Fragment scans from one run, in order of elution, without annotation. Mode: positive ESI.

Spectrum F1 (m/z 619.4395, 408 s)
Peak m/z: 184.0712,289.9436,291.9381,393.9701,413.9731,415.9761,455.9826,457.9948,475.9963,477.9889,540.0078,541.0090,558.0202,619.4350
Int.: 139,83,70,208,144,171,196,66,265,346,1000,93,317,643

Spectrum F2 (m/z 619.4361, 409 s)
Peak m/z: 184.0733,289.9442,290.9273,353.9627,393.9710,413.9740,415.9532,415.9784,455.9886,475.9899,477.9912,540.0024,558.0165,619.4388
Int.: 215,82,71,74,212,94,94,108,194,209,432,938,326,1000

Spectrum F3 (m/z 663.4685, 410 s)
Peak m/z: 95.0825,184.0739,194.0666,199.0110,199.1509,200.9523,217.0318,337.0955,486.3276,503.2439,583.3621,593.2852,622.0245,663.4680
Int.: 51,296,49,104,47,40,113,46,48,44,42,92,223,1000

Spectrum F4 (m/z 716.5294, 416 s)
Peak m/z: 184.0728,240.2313,252.2677,262.2354,262.2560,264.2660,265.2712,266.2808,278.2854,280.2669,282.2800,294.2813,504.4745,522.4915
Int.: 98,65,135,89,96,1000,124,61,60,116,188,56,84,96

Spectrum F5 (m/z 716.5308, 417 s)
Peak m/z: 184.0742,252.2682,262.2503,264.2666,265.2667,266.2823,280.2664,282.2775,474.4695,486.4675,504.4759,522.4943,523.4670,698.5273
Int.: 144,138,80,1000,249,62,71,188,57,80,83,103,80,63

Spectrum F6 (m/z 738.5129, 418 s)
Peak m/z: 158.9587,165.0425,184.0718,185.0761,312.9434,320.9156,561.5342,562.2301,562.3215,562.4803,563.3630,563.4869,564.4797,738.5046
Int.: 26,22,138,30,21,21,26,28,29,1000,26,338,88,63

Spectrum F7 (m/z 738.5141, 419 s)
Peak m/z: 162.0517,184.0739,270.9694,281.2265,414.8632,513.3525,544.4841,560.4334,562.3298,562.3675,562.4832,563.4846,564.4750,738.5223
Int.: 31,140,35,32,29,45,38,32,43,51,1000,383,69,66

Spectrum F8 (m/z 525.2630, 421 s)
Peak m/z: 104.1029,133.0997,142.9386,144.9362,172.8923,184.0700,199.1495,285.2717,331.2197,341.2999,342.3012
Int.: 43,47,1000,90,50,176,47,109,53,207,55

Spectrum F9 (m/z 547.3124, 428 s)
Peak m/z: 189.9899,195.0036,207.0152,253.1938,341.3029,342.3173,375.1680,397.3063,415.3173,443.2492,461.2657,462.2664,530.2736,545.4028
Int.: 93,109,89,135,356,59,57,60,131,71,453,90,97,1000

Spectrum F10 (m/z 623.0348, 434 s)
Peak m/z: 287.9485,331.9525,351.9637,393.9721,413.9753,415.9774,455.9883,475.9930,477.9905,539.9331,540.0106,541.0027,558.0145,623.0328
Int.: 85,130,129,269,187,159,168,215,387,114,1000,90,301,986

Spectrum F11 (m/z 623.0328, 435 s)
Peak m/z: 289.9423,331.9531,351.9572,393.9726,413.9786,415.9661,455.9877,475.9902,477.9868,540.0060,541.0140,558.0104,559.0288,623.0308
Int.: 99,179,96,273,171,144,213,239,378,1000,107,317,74,899

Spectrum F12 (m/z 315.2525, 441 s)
Peak m/z: 96.0692,98.9832,107.0755,124.9979,135.1152,184.0716,185.0746,218.1958,228.2298,229.2260,236.2359,237.2430,270.2465,313.1912
Int.: 34,40,29,45,46,1000,68,28,26,26,449,126,26,27

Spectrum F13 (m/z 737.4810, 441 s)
Peak m/z: 146.9783,184.0728,200.9502,337.2308,486.3411,486.4264,487.3662,487.4278,488.4371,610.4132,611.4315,612.4505,669.4982,670.4875
Int.: 175,479,66,90,65,742,73,281,84,1000,177,66,493,213

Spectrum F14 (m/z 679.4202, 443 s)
Peak m/z: 108.0568,134.9977,174.9553,184.0730,185.0795,199.0266,234.0791,274.7462,320.2051,335.1915,336.2220,365.1792,486.4500,679.4193
Int.: 39,50,31,560,56,41,30,29,30,31,45,38,36,1000

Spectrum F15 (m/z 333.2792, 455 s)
Peak m/z: 95.0853,121.1028,124.9853,124.9996,135.1132,149.1354,161.1216,173.1411,184.0718,191.1712,236.2377,237.2412,250.2573,251.2542
Int.: 63,146,130,141,76,80,82,67,1000,91,554,165,225,74

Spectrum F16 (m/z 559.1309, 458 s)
Peak m/z: 113.0599,135.0003,178.1653,226.9709,303.1438,357.0682,452.2388,559.1326
Int.: 12,31,12,13,13,14,15,1000

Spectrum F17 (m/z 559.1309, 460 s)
Peak m/z: 184.0749,216.9233,227.0440,233.0412,387.3053,395.2390,475.2564
Int.: 1000,802,719,812,802,896,719

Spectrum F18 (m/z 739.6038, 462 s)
Peak m/z: 146.9864,184.0711,185.0629,200.9604,216.9316,341.3087,381.2173,381.2928,382.1877,382.2854,500.4350,610.4228,682.4664,683.5097
Int.: 50,1000,57,63,49,53,80,903,43,110,91,46,56,77

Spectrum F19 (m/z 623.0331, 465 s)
Peak m/z: 125.9901,274.9386,331.9516,351.9595,393.9678,413.9767,415.9726,455.9825,475.9955,477.9843,540.0076,540.9993,558.0140,623.0341
Int.: 68,68,152,150,327,163,173,170,286,417,1000,110,312,973

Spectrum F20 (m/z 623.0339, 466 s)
Peak m/z: 287.9428,331.9512,351.9592,393.9716,395.9647,413.9786,415.9709,455.9871,475.9918,477.9903,540.0046,541.0019,558.0153,623.0312
Int.: 100,133,123,289,99,163,176,197,317,465,952,187,467,1000

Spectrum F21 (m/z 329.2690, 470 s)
Peak m/z: 121.0978,125.0020,184.0233,184.0450,184.0737,185.0787,250.2506,251.2527,264.2666,265.2697
Int.: 40,104,86,141,1000,152,151,47,228,92

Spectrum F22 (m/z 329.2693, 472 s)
Peak m/z: 104.1021,107.0838,124.9991,184.0201,184.0734,185.0579,185.0738,228.2385,250.2199,250.2540,251.2536,264.2671,265.2673,266.2697
Int.: 34,30,79,48,1000,35,76,44,72,122,34,624,105,50

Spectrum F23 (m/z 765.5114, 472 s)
Peak m/z: 146.9805,184.0712,514.3453,514.4580,515.4609,516.4613,638.4494,639.4482,640.4564,697.4261,697.5265,698.4714,698.5285,699.5314
Int.: 255,201,56,1000,324,74,981,333,103,85,621,107,343,144

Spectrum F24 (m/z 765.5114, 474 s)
Peak m/z: 146.9811,184.0701,514.4594,515.4604,516.4669,638.2964,638.4494,639.3320,639.4490,640.4548,697.4093,697.5220,698.5226,699.5322
Int.: 302,106,1000,293,56,33,955,33,324,65,38,624,256,62

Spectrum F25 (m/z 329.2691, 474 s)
Peak m/z: 124.9985,184.0719,185.0724,264.2675,265.2715
Int.: 94,1000,44,669,118

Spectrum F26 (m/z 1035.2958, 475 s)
Peak m/z: 184.0668,514.4570,638.4523,639.4556,697.5231,698.5262,699.5305
Int.: 30,29,199,94,1000,405,128

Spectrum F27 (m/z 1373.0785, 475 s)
Peak m/z: 184.0686,638.4484,639.4613,697.5209,698.5299,699.5403,1373.0809
Int.: 24,75,42,1000,451,82,261

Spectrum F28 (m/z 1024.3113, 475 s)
Peak m/z: 184.0719,185.0746,638.4545,639.4237,639.4630,675.4094,675.5382,676.5507,677.5365,697.5228,698.5203,699.5384,700.5404
Int.: 1000,74,119,25,40,28,277,146,22,497,200,56,22

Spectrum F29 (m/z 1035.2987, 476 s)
Peak m/z: 514.4520,638.3672,638.4500,639.4567,697.5247,698.5298,699.5268
Int.: 44,35,215,80,1000,391,93

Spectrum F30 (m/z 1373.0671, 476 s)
Peak m/z: 638.4603,639.4598,675.5426,689.5400,697.4095,697.5215,698.5278,699.5338,700.5370,1373.0702
Int.: 85,23,25,27,88,1000,482,88,26,187

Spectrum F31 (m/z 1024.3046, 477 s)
Peak m/z: 184.0723,185.0753,638.4555,639.4633,675.4244,675.5428,676.5429,677.5665,697.5225,698.5287,699.5199
Int.: 1000,43,138,42,35,309,95,32,488,205,50

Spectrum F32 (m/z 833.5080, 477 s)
Peak m/z: 146.9833,184.0733,514.3793,514.4622,515.4640,638.2946,638.4518,639.4603,640.4553,697.4263,697.5278,698.4590,698.5247,699.5341
Int.: 223,701,117,648,260,82,1000,374,100,112,874,78,375,148

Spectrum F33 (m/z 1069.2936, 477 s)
Peak m/z: 184.0816,514.3669,514.4447,638.3138,638.4576,639.4504,640.4516,697.3866,697.5268,698.5330,699.4760,699.5268,700.5151,765.5068
Int.: 34,24,23,40,254,85,33,72,1000,387,27,93,45,25

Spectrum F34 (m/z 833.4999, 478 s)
Peak m/z: 146.9809,184.0354,184.0714,185.0726,226.9558,514.4550,515.4652,638.4507,639.4563,652.6010,697.4085,697.5341,698.5331,699.5295
Int.: 171,62,743,111,67,780,369,1000,454,111,68,732,289,64

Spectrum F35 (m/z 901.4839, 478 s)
Peak m/z: 135.0007,146.9874,184.0676,514.3481,514.4647,515.4586,638.4515,639.4192,639.4641,640.4843,697.5291,698.4014,698.5358,699.5066
Int.: 48,41,69,60,239,84,538,128,157,44,1000,63,280,62

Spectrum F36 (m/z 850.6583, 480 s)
Peak m/z: 184.0640,439.2226,514.4617,638.3831,638.4536,639.4590,640.4489,697.3888,697.4150,697.5265,698.4377,698.5282,699.5240,792.6143
Int.: 137,65,141,207,470,170,77,71,84,1000,75,656,109,63

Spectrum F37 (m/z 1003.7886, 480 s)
Peak m/z: 146.9780,184.0736,329.2436,514.3350,514.4464,515.4137,515.4652,548.0551,638.4507,639.4464,640.4542,697.5211,698.5281,699.5410
Int.: 67,50,76,38,142,49,162,37,481,214,56,1000,381,120

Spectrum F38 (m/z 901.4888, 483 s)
Peak m/z: 146.9834,184.0712,479.3336,514.4637,515.3625,515.4440,638.2895,638.4563,639.3805,639.4620,640.4462,697.5258,698.5182,699.5374
Int.: 124,85,58,420,60,151,65,717,61,228,63,1000,290,116

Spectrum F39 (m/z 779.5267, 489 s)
Peak m/z: 146.9805,184.0729,528.4750,529.4683,652.3150,652.3703,652.4723,653.4706,654.4688,711.4546,711.5382,712.4505,712.5366,713.5556
Int.: 339,275,1000,279,62,133,864,545,95,121,891,73,364,115

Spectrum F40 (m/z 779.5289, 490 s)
Peak m/z: 146.9802,184.0737,506.4731,528.4786,529.3707,529.4778,652.3431,652.4642,653.4742,654.4618,711.4376,711.5393,712.5463,713.5547
Int.: 233,291,50,1000,53,307,58,794,347,122,66,605,334,80

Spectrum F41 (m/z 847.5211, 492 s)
Peak m/z: 146.9839,184.0732,200.9547,528.4736,529.4692,638.4616,652.2822,652.4663,653.2971,653.4753,654.4736,711.5395,712.5496,713.5303
Int.: 191,329,82,618,201,66,58,1000,63,465,78,775,367,94

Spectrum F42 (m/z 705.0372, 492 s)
Peak m/z: 146.9822,184.0730,226.9459,514.4552,515.4662,528.4739,529.4773,638.4550,639.4554,652.4572,653.4758,697.4518,697.5355,699.5215
Int.: 128,1000,119,243,164,316,217,420,196,539,214,117,209,165

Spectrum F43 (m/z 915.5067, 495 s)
Peak m/z: 184.0721,226.9414,257.1555,368.8898,528.3816,528.4720,529.4823,638.4597,652.4718,653.4698,711.4098,711.5355,712.5439,713.5286
Int.: 222,83,99,78,78,281,198,78,792,374,91,1000,494,116

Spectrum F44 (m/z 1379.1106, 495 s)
Peak m/z: 104.1050,184.0731,652.4334,653.4606,689.4639,689.5574,690.5628,697.5145,698.5312,699.5380,711.5446,712.4695,712.5425,1379.1296
Int.: 57,1000,28,39,56,223,79,72,33,30,221,34,106,55

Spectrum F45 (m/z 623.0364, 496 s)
Peak m/z: 331.9529,351.9648,393.9708,413.9793,415.9704,455.9895,457.9777,475.9955,477.9947,539.9346,540.0025,541.0113,558.0182,623.0300
Int.: 118,116,298,137,150,227,136,234,366,151,1000,109,235,811

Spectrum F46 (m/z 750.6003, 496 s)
Peak m/z: 184.0670,200.9510,216.9220,226.9547,280.3317,301.1422,326.8827,378.9073,413.2641,414.2692,415.2634,528.4656,652.4590,711.5261
Int.: 222,76,40,41,35,107,38,49,1000,330,58,48,51,61

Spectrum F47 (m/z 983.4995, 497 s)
Peak m/z: 174.9576,226.9559,360.3250,528.4758,529.4319,529.4708,644.0180,652.4601,653.4704,654.4833,697.5190,711.5463,712.5579,713.5467
Int.: 86,123,124,257,139,96,90,376,200,170,73,1000,305,181

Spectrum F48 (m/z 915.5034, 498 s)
Peak m/z: 146.9797,158.9651,200.9564,226.9556,259.1742,368.8793,514.4429,528.4758,529.4869,652.4647,653.4721,711.4479,711.5404,712.5441
Int.: 185,94,95,114,185,68,73,430,225,614,195,126,1000,454

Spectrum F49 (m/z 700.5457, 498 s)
Peak m/z: 146.9814,184.0729,226.9524,360.3232,361.3205,514.4584,515.4626,516.4664,528.4735,638.4499,639.4354,640.4708,652.4626,697.4925
Int.: 312,1000,144,571,140,568,279,187,113,267,146,151,119,83

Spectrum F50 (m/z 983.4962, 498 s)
Peak m/z: 226.9537,336.9100,360.3208,514.4499,528.4261,528.4630,529.4888,530.4765,582.8266,652.4664,653.4633,697.5175,711.5457,712.5345
Int.: 95,72,69,66,72,186,86,61,63,357,131,70,1000,389

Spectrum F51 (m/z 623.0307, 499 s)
Peak m/z: 204.9725,331.9544,351.9624,353.9455,393.9628,413.9661,415.9744,455.9853,475.9879,477.9829,540.0048,541.0182,558.0162,623.0239
Int.: 99,98,106,103,210,141,169,270,187,367,1000,92,221,777

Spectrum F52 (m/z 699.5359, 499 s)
Peak m/z: 146.9808,184.0720,226.9524,360.3202,361.3250,514.4579,515.4616,516.4735,638.4504,639.4579,640.4615,652.4681,697.5270,699.5412
Int.: 629,983,125,835,255,1000,551,178,482,278,190,129,252,116

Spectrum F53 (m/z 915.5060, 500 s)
Peak m/z: 146.9879,184.0728,226.9491,259.1685,260.1752,528.4772,529.4735,652.4717,653.4681,654.4985,711.5435,712.5449,713.5069,713.5499
Int.: 131,94,71,232,80,175,107,501,316,63,1000,488,60,85

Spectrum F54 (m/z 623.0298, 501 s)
Peak m/z: 289.9403,331.9395,351.9621,353.9535,393.9650,395.9605,413.9695,415.9593,475.9857,477.9872,539.9996,541.0023,558.0241,623.0302
Int.: 108,155,127,119,209,96,194,124,308,380,915,128,215,1000

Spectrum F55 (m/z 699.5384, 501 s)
Peak m/z: 146.9807,184.0707,226.9488,264.2665,360.3204,361.3242,514.4550,515.4557,516.4642,528.4749,638.4522,639.4481,640.4605,697.5181
Int.: 527,675,153,127,310,141,1000,332,254,121,496,161,243,267

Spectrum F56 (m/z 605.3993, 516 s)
Peak m/z: 161.0586,184.0674,197.0787,200.9505,207.0597,225.0741,226.0816,226.9558,321.1229,433.2491,493.2776,545.3823,546.3795,605.4017
Int.: 195,82,108,392,190,840,101,71,109,202,149,396,139,1000

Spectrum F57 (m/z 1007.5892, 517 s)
Peak m/z: 158.9642,184.0746,200.9538,226.9452,260.9382,462.8682,532.9030,711.5452,939.3966,939.5960,940.4520,940.5477,940.6036,941.6111
Int.: 159,129,245,224,82,63,58,258,91,1000,68,288,598,205

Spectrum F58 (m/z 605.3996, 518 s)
Peak m/z: 158.9608,179.0665,200.9214,200.9522,225.0785,321.1191,378.1808,491.3130,494.2771,545.3874,546.3795,602.4091,602.4501,603.4503
Int.: 64,129,112,1000,327,89,99,66,83,71,92,102,142,102

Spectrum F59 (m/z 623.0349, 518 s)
Peak m/z: 158.9632,200.9529,216.9134,269.9416,331.9556,351.9583,393.9661,455.9882,475.9939,477.9854,540.0042,541.0086,558.0162,623.0314
Int.: 121,212,153,134,181,134,333,304,201,421,949,233,394,1000

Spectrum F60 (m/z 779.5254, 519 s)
Peak m/z: 146.9816,158.9609,184.0744,185.0713,200.9548,242.9447,441.2691,528.4730,529.4703,530.4730,652.4678,653.4671,654.4888,711.5436
Int.: 233,142,1000,156,240,155,162,582,300,125,581,293,134,432

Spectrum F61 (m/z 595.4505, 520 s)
Peak m/z: 109.1018,158.9644,200.9576,232.9075,252.8778,283.2602,311.2886,312.2874,312.3193,313.1972,340.3502,341.3521,593.2709,595.4551
Int.: 93,86,232,79,75,192,234,91,239,159,311,65,631,1000

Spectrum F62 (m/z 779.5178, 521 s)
Peak m/z: 146.9785,184.0474,184.0729,185.0746,200.9493,216.9221,226.9510,528.4673,529.4779,652.4637,653.4733,654.4771,711.5335,712.5413
Int.: 217,169,1000,137,331,158,206,683,193,569,285,266,414,220

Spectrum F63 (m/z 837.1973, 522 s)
Peak m/z: 184.0705,200.9546,225.0372,226.9491,294.9218,362.9254,430.9187,514.4705,638.4431,652.5843,653.5801,776.5986,835.6648,837.2003
Int.: 416,223,95,939,106,141,95,112,133,119,101,107,120,1000

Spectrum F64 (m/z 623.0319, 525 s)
Peak m/z: 158.9647,226.9579,289.9463,331.9513,393.9722,413.9782,415.9699,455.9897,475.9964,477.9388,477.9865,540.0004,558.0127,623.0279
Int.: 157,164,144,175,238,173,199,236,199,173,587,1000,322,709

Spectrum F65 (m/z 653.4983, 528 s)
Peak m/z: 106.9738,158.9608,174.9522,184.8788,200.9447,216.9182,226.9519,242.9442,244.9391,244.9832,255.1311,270.9632,310.9269,365.2725
Int.: 268,500,1000,338,682,411,615,449,322,385,309,354,491,331

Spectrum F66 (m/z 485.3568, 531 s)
Peak m/z: 158.9680,216.9223,226.9507,248.7550,301.1725,447.3408,455.3575,485.3543
Int.: 40,38,77,30,38,28,51,1000

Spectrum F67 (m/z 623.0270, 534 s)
Peak m/z: 200.9493,216.9218,226.9512,255.0927,331.9507,393.9786,415.9768,455.9791,476.0013,477.9865,540.0076,541.0138,558.0220,623.0345
Int.: 262,235,355,219,165,167,172,254,282,390,797,266,387,1000

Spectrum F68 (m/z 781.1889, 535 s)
Peak m/z: 200.9494,226.9453,285.0060,299.0614,300.0648,355.0678,356.0667,357.0695,359.0284,361.0294,373.0890,652.4703,711.5393,781.1891
Int.: 10,12,11,12,13,24,19,11,15,14,11,17,13,1000

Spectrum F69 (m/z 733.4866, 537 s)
Peak m/z: 158.9618,200.9260,200.9529,207.1045,226.9528,255.0902,279.0819,297.0969,561.3399,594.2834,621.3625,673.4611,731.5533,733.4862
Int.: 376,122,280,130,685,108,215,276,237,138,129,178,133,1000

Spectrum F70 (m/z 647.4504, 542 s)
Peak m/z: 174.9535,184.8846,195.0607,200.9480,213.0759,216.9214,226.9398,242.9412,310.9283,535.2593,535.3213,537.3335,577.2836,647.4492
Int.: 96,103,130,203,189,80,113,91,83,74,477,124,82,1000

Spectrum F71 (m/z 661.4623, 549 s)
Peak m/z: 207.0641,225.0744,226.0775,243.0848,377.1896,437.2125,489.3103,549.3433,550.3438,593.2741,601.4437,602.4483,658.5032,661.4636
Int.: 82,504,59,50,53,43,101,153,44,40,155,68,56,1000

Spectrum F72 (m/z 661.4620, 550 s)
Peak m/z: 179.0708,189.0529,197.0811,207.0635,225.0742,226.0799,377.1844,489.3174,549.3359,601.4422,602.4429,658.5069,659.5005,661.4622
Int.: 54,50,59,106,544,93,57,135,217,188,99,61,56,1000

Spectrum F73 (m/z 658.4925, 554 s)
Peak m/z: 184.8862,207.0619,225.0749,226.0766,434.2604,549.3118,549.3557,593.2658,601.3317,601.3934,601.4423,655.4702,656.4850,658.5015
Int.: 133,209,1000,97,119,147,150,271,96,175,234,112,174,602

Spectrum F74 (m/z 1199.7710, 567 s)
Peak m/z: 216.8991,226.9480,352.8994,362.9278,420.8845,561.4468,624.8411,640.9108,692.8500,1197.7632,1199.7769
Int.: 14,61,15,15,21,14,14,13,15,96,1000

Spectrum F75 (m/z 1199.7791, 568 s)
Peak m/z: 352.8848,564.2084,727.8821,730.3137,732.3196,786.2891,842.3829,921.6060,1197.7642,1199.7800
Int.: 8,9,9,9,8,9,8,9,45,1000

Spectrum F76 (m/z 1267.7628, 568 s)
Peak m/z: 1197.2634,1197.7808,1198.7532,1199.5568,1199.7797,1200.5013,1200.6416,1200.7756,1201.7395,1201.7723,1202.7854,1267.7728
Int.: 34,46,47,54,1000,34,132,860,208,242,208,47

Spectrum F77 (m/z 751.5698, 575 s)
Peak m/z: 176.0709,184.0778,200.9553,216.9227,226.9516,244.9686,352.9027,362.9204,410.8672,469.2745,469.3116,709.3624,711.3847,751.5697
Int.: 29,43,84,119,244,33,31,45,34,35,35,44,32,1000

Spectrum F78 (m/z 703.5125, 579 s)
Peak m/z: 158.9601,184.0729,200.9502,226.9521,294.9389,362.9277,430.9133,479.2174,479.2593,480.2714,591.3897,592.3823,593.4008,703.5086
Int.: 198,156,46,1000,46,70,29,27,91,38,164,54,41,747

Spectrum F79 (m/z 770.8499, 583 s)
Peak m/z: 158.9682,200.9544,216.8876,216.9243,226.9502,266.3359,294.9287,328.9446,362.8672,362.9178,430.9121
Int.: 118,35,24,25,1000,30,85,29,41,117,78

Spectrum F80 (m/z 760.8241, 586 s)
Peak m/z: 148.0037,158.9661,200.9265,200.9511,216.9251,218.9204,226.9483,294.9315,352.9010,354.9002,362.9282,420.8907,430.8995,623.4893
Int.: 115,219,92,141,595,152,1000,67,206,68,96,59,83,52

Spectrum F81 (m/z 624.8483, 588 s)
Peak m/z: 158.9621,200.9542,216.9268,218.9142,226.9519,331.9514,455.9854,475.9893,477.9731,478.0134,540.0071,558.0038,622.0316,623.0363
Int.: 289,118,255,82,330,79,60,91,101,80,178,63,1000,211

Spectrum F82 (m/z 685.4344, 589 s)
Peak m/z: 685.4350
Int.: 1000

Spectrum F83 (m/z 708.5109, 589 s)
Peak m/z: 200.9524,226.9499,439.1982,495.2628,496.2615,551.3281,552.3240,552.3698,607.3949,608.3246,608.3908,639.4962,663.4443,664.4490
Int.: 271,337,249,816,297,1000,254,118,561,157,301,150,467,145

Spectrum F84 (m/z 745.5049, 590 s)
Peak m/z: 134.9994,158.9633,200.9515,202.9537,216.9168,226.9470,270.9814,294.9277,336.9307,404.9164,472.8902,685.3787,685.4398,686.4431
Int.: 158,59,1000,53,47,162,203,68,252,70,55,90,342,132

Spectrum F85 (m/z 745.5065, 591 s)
Peak m/z: 135.0045,158.9633,200.9487,201.9365,202.9621,226.9537,268.9499,270.9724,336.8523,336.9199,404.9064,685.4286,686.4537,743.5558
Int.: 94,51,1000,65,54,234,55,194,50,246,124,355,181,63

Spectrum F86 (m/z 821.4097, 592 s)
Peak m/z: 158.9586,200.9526,216.9221,226.9521,362.9330,378.9047,404.8261,685.2034,685.3812,685.4348,686.3749,686.4424,687.4413,703.4395
Int.: 54,96,81,317,43,54,38,44,290,1000,123,367,74,46

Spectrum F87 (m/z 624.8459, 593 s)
Peak m/z: 158.9623,200.9408,216.9226,218.9195,226.9523,393.9483,475.9964,477.9944,539.9836,558.0093,621.8904,621.9480,622.0305,623.0366
Int.: 78,74,265,71,358,51,61,93,79,48,70,181,1000,162

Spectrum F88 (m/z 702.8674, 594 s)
Peak m/z: 158.9638,159.9675,184.0744,185.0747,200.9517,216.9205,226.9512,227.9536,244.9827,294.9358,362.9164,430.9109
Int.: 240,45,134,26,73,25,1000,39,21,33,52,34

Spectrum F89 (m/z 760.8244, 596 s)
Peak m/z: 158.9639,176.0716,200.9548,216.9219,218.9163,226.9519,284.9158,294.9392,352.8961,420.8956,422.8658,422.9021,488.8685,623.4718
Int.: 136,46,313,432,143,1000,45,114,121,65,45,49,47,83

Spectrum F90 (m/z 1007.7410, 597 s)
Peak m/z: 158.9669,200.9534,216.9200,226.9516,227.9627,336.9285,362.8843,362.9222,394.8829,430.9189,566.8949,608.8860,685.4221,1007.7332
Int.: 188,219,74,1000,70,94,68,318,78,383,122,93,101,698

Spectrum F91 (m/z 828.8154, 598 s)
Peak m/z: 134.9983,158.9607,176.0716,184.0731,200.9519,216.9221,218.9129,226.9496,352.8938,354.9026,362.9247,420.8508,420.8837,422.8772
Int.: 71,132,72,101,182,480,154,1000,230,72,189,78,159,75

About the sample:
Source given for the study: animalia
Mass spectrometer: maXis
Preparation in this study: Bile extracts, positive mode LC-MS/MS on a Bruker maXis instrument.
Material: bile
Method: positive mode LC-MS/MS, maXis
Data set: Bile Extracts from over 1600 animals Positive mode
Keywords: Bile Acids, Animals, Bile Salts
